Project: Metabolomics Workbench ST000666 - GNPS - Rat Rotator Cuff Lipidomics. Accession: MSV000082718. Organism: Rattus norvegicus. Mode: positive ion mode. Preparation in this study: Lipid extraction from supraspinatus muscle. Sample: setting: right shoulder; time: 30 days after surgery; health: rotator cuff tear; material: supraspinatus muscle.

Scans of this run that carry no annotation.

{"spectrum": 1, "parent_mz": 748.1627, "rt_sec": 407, "mz": [184.0730, 361.2748, 364.2616, 724.5278, 733.6209], "int": [40, 3, 3, 18, 100]}

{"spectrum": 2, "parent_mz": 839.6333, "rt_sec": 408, "mz": [184.0726, 834.6023, 839.6274], "int": [44, 100, 22]}

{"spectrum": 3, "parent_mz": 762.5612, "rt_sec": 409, "mz": [184.0733, 185.0762, 186.0777, 280.3001, 293.2848, 378.2776, 385.2744, 508.2816, 604.5380, 615.5374, 621.5250, 744.5331, 745.6242, 756.5885, 760.1727], "int": [71, 19, 8, 3, 3, 45, 100, 7, 6, 7, 25, 4, 16, 22, 6]}

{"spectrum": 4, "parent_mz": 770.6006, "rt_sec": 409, "mz": [184.0728, 341.3042, 627.5364, 628.5393, 629.5414, 762.5918, 768.5682, 770.6035], "int": [28, 4, 100, 5, 23, 13, 80, 94]}

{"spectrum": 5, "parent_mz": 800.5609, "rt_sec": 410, "mz": [184.0728, 385.2766, 627.5368, 628.5416, 629.5420, 762.5917, 768.5611, 770.6003, 800.5651], "int": [21, 2, 43, 5, 30, 5, 35, 100, 7]}

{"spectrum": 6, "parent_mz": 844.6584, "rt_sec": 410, "mz": [184.0729, 627.5342, 629.5421, 768.5695, 770.6034, 786.6017, 800.6049, 844.6539], "int": [18, 9, 5, 8, 22, 100, 15, 23]}

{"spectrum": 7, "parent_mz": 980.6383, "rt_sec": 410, "mz": [184.0727, 786.6020, 860.6180, 980.6329], "int": [15, 100, 54, 22]}

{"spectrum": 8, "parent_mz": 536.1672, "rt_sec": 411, "mz": [73.0500, 73.0585, 147.0634, 149.0449, 167.0569, 221.0739, 221.0851, 223.0602, 225.0482, 239.0938, 281.0498, 299.0622, 299.0831, 326.9584, 341.0118, 344.9801, 344.9919, 359.0332, 415.0378, 503.0826, 503.1147, 519.1467, 536.1670], "int": [2, 2, 22, 21, 4, 3, 4, 3, 4, 2, 73, 59, 5, 7, 9, 4, 4, 11, 34, 2, 37, 16, 100]}

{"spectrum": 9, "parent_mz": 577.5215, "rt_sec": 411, "mz": [57.0722, 69.0714, 81.0698, 137.1312, 149.0444, 221.0791, 223.0698, 225.0421, 239.0948, 266.9993, 281.0538, 283.0305, 299.0622, 326.9658, 341.0124, 341.0313, 344.9780, 345.0031, 359.0276, 415.0379, 503.1088, 503.1411, 519.1246, 519.1451, 536.1238, 536.1649, 577.5208], "int": [1, 1, 2, 1, 3, 3, 1, 2, 5, 2, 8, 4, 47, 2, 1, 1, 11, 1, 3, 13, 19, 1, 3, 13, 1, 33, 100]}

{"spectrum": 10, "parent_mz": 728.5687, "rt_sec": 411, "mz": [337.2739, 338.2769, 339.2827, 577.5193, 587.5381, 651.5363], "int": [3, 4, 3, 6, 14, 100]}

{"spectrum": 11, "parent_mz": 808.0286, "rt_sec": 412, "mz": [184.0727, 292.3007, 361.2764, 387.2896, 390.2786, 416.2917, 510.2986, 635.5406, 758.5468, 776.5612], "int": [13, 2, 4, 60, 19, 3, 2, 17, 3, 100]}

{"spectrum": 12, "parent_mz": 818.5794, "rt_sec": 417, "mz": [184.0730, 185.0761, 186.0776, 633.5780, 677.5510, 760.5859, 787.6079, 788.6098], "int": [67, 14, 5, 2, 18, 21, 4, 100]}

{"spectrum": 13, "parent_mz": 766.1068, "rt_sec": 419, "mz": [280.3009, 361.2753, 378.2762, 387.2903, 388.2932, 510.2998, 603.5364, 623.5408, 624.5475, 653.5555, 714.5460, 764.5607], "int": [3, 2, 22, 61, 6, 2, 5, 17, 2, 6, 6, 100]}

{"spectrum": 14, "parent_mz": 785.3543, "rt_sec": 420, "mz": [184.0723, 203.1793, 267.2684, 310.3129, 330.2801, 341.3060, 395.3173, 627.5364], "int": [10, 3, 2, 2, 4, 35, 4, 100]}

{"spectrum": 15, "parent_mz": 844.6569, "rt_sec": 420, "mz": [184.0726, 627.5326, 785.5893, 786.6027, 844.6556], "int": [15, 3, 6, 100, 15]}

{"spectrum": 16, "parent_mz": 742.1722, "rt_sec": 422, "mz": [266.2852, 279.2707, 285.2439, 313.2743, 364.2627, 436.2822, 535.5095, 601.5177, 616.1771, 658.5246, 676.5284], "int": [5, 3, 3, 71, 28, 2, 13, 3, 5, 3, 100]}

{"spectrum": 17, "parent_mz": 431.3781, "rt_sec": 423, "mz": [57.0771, 116.9660, 137.0934, 163.0696, 163.1108, 165.0903, 166.0934, 167.1040, 195.0357, 216.8385, 237.0829, 268.9531, 329.0071, 353.0430, 371.0527, 371.1096, 431.3781], "int": [3, 3, 5, 3, 4, 14, 10, 6, 100, 3, 50, 9, 14, 3, 48, 2, 83]}

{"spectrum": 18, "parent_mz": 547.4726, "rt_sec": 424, "mz": [252.2688, 264.2700, 270.2815, 282.2804, 504.5171, 516.5165, 534.5256, 547.4712], "int": [10, 100, 2, 12, 4, 8, 84, 13]}

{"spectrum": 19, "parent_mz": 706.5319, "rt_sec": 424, "mz": [252.2691, 264.2695, 282.2801, 504.5102, 516.5134, 534.5256, 552.5356, 706.5404], "int": [10, 100, 15, 3, 7, 66, 6, 7]}

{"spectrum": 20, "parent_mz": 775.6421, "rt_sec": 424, "mz": [184.0741, 185.0763, 731.5017, 732.5020, 773.1568], "int": [100, 10, 4, 4, 3]}

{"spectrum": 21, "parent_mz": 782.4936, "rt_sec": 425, "mz": [184.0739, 185.0772, 627.5364, 641.5526, 723.4922, 732.5055, 774.6032, 775.5302, 775.6072], "int": [53, 3, 20, 41, 2, 3, 5, 3, 100]}

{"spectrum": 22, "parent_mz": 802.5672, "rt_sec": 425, "mz": [184.0733, 185.0761, 603.5323, 653.5521, 744.5891, 794.5945], "int": [37, 5, 6, 100, 50, 70]}

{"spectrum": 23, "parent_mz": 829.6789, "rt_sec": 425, "mz": [184.0736, 185.0759, 603.5374, 653.5531, 744.5880, 771.6083, 794.5910, 802.6240, 829.6790], "int": [23, 4, 8, 20, 44, 5, 17, 100, 10]}

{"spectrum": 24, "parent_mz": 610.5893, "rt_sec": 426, "mz": [59.0638, 263.2399, 264.2697, 311.2588, 312.2634, 313.2631, 337.2753, 338.2763, 339.2834, 534.5249, 552.5368, 566.5549, 573.4872, 575.4950, 579.5368, 584.5616, 591.5008, 593.5135, 608.5244, 608.6603, 610.5885], "int": [31, 1, 2, 15, 2, 1, 15, 2, 2, 4, 1, 1, 24, 4, 3, 2, 5, 1, 13, 1, 100]}

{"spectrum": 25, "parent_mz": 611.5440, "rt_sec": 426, "mz": [59.0640, 60.0663, 264.2684, 265.2684, 279.2689, 283.2689, 311.2581, 312.2646, 313.2605, 337.2754, 338.2792, 339.2817, 534.5242, 535.5237, 552.5458, 553.5327, 566.5406, 573.4939, 575.4963, 576.4963, 579.5369, 584.5551, 591.4981, 591.5232, 593.5145, 608.5255, 608.6752, 609.6491], "int": [100, 8, 19, 4, 13, 3, 17, 7, 7, 20, 7, 8, 23, 10, 4, 3, 3, 43, 19, 4, 6, 5, 10, 2, 11, 23, 4, 4]}

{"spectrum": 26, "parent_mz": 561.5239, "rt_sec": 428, "mz": [55.0560, 57.0723, 67.0560, 71.0878, 81.0700, 93.0686, 95.0847, 97.0644, 109.0994, 121.1031, 135.1150, 149.1322, 207.2117, 261.2614, 264.2685, 279.2696, 287.2722, 305.2860, 307.2962, 516.5148, 516.5558, 561.5239], "int": [1, 1, 1, 1, 1, 1, 2, 1, 1, 1, 3, 1, 1, 1, 42, 6, 1, 7, 1, 25, 1, 100]}

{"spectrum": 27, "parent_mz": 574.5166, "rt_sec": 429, "mz": [257.2459, 264.2694, 279.2709, 305.2827, 307.2964, 516.5135, 561.5231, 572.7065, 574.5084], "int": [1, 16, 3, 4, 2, 9, 64, 2, 100]}

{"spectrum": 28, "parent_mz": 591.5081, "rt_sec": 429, "mz": [264.2663, 279.2702, 516.5116, 561.5269, 573.4866, 574.5155], "int": [7, 3, 8, 43, 7, 100]}

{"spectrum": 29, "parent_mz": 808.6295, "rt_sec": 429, "mz": [184.0735, 625.5138, 667.5646, 749.5121, 757.5118, 800.5413, 800.6185], "int": [37, 2, 12, 5, 3, 3, 100]}

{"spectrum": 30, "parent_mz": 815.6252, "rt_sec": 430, "mz": [184.0736, 185.0759, 812.6187, 815.6276], "int": [60, 3, 100, 66]}

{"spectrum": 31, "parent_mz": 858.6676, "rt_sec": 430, "mz": [184.0730, 798.5312, 800.6183, 812.6156, 815.5125, 815.6265, 850.6333, 858.6684], "int": [22, 3, 100, 27, 12, 46, 56, 21]}

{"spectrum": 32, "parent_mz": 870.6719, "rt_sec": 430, "mz": [184.0733, 800.6201, 812.6185, 815.5111, 815.6281, 850.6357, 858.6019, 858.6718, 870.6710], "int": [16, 39, 100, 3, 9, 10, 5, 7, 19]}

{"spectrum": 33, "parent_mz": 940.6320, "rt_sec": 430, "mz": [184.0732, 746.6109, 800.6154, 812.6197, 815.6255, 850.6329, 858.6775, 870.6703, 940.6420], "int": [15, 11, 16, 100, 3, 4, 3, 11, 3]}

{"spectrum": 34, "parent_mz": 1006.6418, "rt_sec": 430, "mz": [184.0728, 604.5394, 746.6074, 800.6187, 812.6168, 850.6276, 870.6716, 940.6270, 940.8401, 1006.6492], "int": [8, 2, 15, 13, 100, 3, 7, 6, 2, 8]}

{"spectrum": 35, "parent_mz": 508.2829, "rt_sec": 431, "mz": [152.9885, 195.0352, 237.0823, 508.2823], "int": [3, 100, 39, 45]}

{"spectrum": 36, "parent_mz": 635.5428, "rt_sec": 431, "mz": [67.0559, 69.0347, 69.0703, 95.0860, 97.1031, 133.1031, 135.1140, 135.1251, 145.1007, 149.1322, 195.0351, 237.0816, 237.1613, 245.2195, 289.2896, 293.2191, 307.2983, 337.2735, 338.2785, 339.2785, 465.2403, 508.2820, 600.5084, 617.5363, 618.4733, 618.5225, 633.5381, 635.5394], "int": [1, 1, 1, 1, 1, 1, 1, 1, 1, 1, 23, 9, 1, 1, 1, 1, 15, 5, 6, 1, 1, 25, 7, 1, 1, 7, 1, 100]}

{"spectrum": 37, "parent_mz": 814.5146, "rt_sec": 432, "mz": [184.0724, 185.0748, 186.0763, 487.2224, 654.5574, 657.5201, 755.4973, 795.6094, 798.5449, 798.6271, 814.5099], "int": [49, 12, 4, 2, 19, 10, 24, 49, 100, 31, 11]}

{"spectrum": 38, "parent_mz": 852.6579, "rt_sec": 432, "mz": [184.0725, 185.0756, 653.5535, 654.5516, 755.5023, 794.6079, 795.6070, 798.5386, 798.6310, 813.6245, 814.5115, 814.6254], "int": [24, 4, 3, 3, 3, 49, 5, 15, 7, 5, 10, 100]}

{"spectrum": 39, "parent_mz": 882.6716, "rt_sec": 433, "mz": [184.0726, 653.5552, 794.6068, 795.5998, 798.5437, 798.6212, 813.6332, 814.5052, 814.5339, 814.6221, 824.6177, 852.6457, 882.6741], "int": [27, 7, 90, 8, 14, 2, 3, 9, 2, 100, 94, 38, 27]}

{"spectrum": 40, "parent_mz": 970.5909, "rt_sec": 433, "mz": [184.0734, 195.0342, 385.2757, 392.2955, 628.5972, 653.5419, 776.5641, 794.6106, 795.6060, 798.5458, 814.5007, 814.6240, 824.6169, 852.6455, 882.6685, 952.7102, 970.5916], "int": [8, 4, 5, 3, 3, 3, 18, 27, 3, 6, 4, 26, 100, 11, 21, 3, 19]}

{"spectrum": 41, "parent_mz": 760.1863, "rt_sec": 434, "mz": [184.0727, 292.2983, 337.2748, 339.2901, 365.3053, 390.2762, 587.5416, 618.5542, 710.5500, 728.5598], "int": [89, 3, 4, 71, 5, 31, 18, 6, 2, 100]}

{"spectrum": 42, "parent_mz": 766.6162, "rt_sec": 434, "mz": [184.0728, 185.0759, 186.0764, 378.2773, 389.3067, 625.5164, 625.5551, 762.6033], "int": [100, 5, 5, 8, 19, 6, 6, 77]}

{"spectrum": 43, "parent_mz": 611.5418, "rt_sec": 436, "mz": [149.1307, 175.1457, 203.1777, 269.2264, 285.2228, 307.2992, 587.5396, 593.5204, 599.4452, 599.5034, 609.6052, 611.5403], "int": [1, 1, 1, 1, 1, 11, 6, 1, 1, 43, 1, 100]}

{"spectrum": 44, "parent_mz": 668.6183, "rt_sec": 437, "mz": [263.2370, 283.2646, 308.3032, 311.2979, 337.2742, 339.2908, 525.4654, 599.5034, 617.5165, 634.5052, 634.5366, 634.5611, 639.4983, 639.5664, 668.6165], "int": [3, 8, 3, 10, 30, 4, 4, 43, 35, 2, 18, 6, 100, 31, 55]}

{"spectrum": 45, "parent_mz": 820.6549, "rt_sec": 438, "mz": [184.0730, 679.5643, 762.6033, 788.6203], "int": [43, 3, 100, 24]}

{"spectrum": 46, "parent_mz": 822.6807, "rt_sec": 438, "mz": [184.0725, 185.0742, 639.5317, 679.5631, 681.5840, 762.6033, 763.5285, 763.6021, 764.6093, 788.6206, 820.6275], "int": [62, 2, 2, 5, 15, 100, 2, 7, 48, 3, 76]}

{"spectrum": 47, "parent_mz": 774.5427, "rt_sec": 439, "mz": [164.0083, 184.0735, 185.0752, 371.1043, 385.2728, 579.5323, 601.5139, 605.5420, 633.5198, 699.4939, 720.5610, 731.4976, 734.5789, 742.5362, 774.5483], "int": [4, 32, 2, 2, 2, 60, 12, 3, 4, 5, 13, 14, 66, 72, 100]}

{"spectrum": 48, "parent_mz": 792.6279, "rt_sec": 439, "mz": [184.0729, 185.0768, 186.0762, 187.0806, 385.2722, 386.2774, 387.2805, 406.3113, 407.3102, 408.3166, 579.5380, 601.5140, 605.5519, 633.5269, 637.5568, 650.5573, 651.5347, 720.5547, 720.5800, 731.4985, 734.5764, 742.5403, 774.5478, 774.6027, 792.6227], "int": [16, 5, 5, 1, 3, 4, 3, 1, 2, 1, 7, 2, 1, 2, 1, 1, 11, 1, 1, 6, 15, 9, 32, 27, 100]}

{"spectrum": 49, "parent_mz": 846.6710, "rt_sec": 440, "mz": [184.0735, 788.6161, 833.6528, 846.6705], "int": [10, 100, 4, 21]}

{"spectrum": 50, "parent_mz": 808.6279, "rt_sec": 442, "mz": [184.0731, 387.2892, 390.2790, 415.3216, 603.5333, 605.5503, 625.5178, 625.5733, 663.5733, 667.5671, 746.5735, 749.5096, 790.6270, 804.6121, 806.0328], "int": [49, 6, 4, 8, 2, 38, 8, 2, 5, 18, 23, 11, 16, 100, 2]}

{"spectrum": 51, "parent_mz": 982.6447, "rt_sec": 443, "mz": [184.0736, 788.6198, 808.5951, 982.6506], "int": [10, 100, 20, 34]}
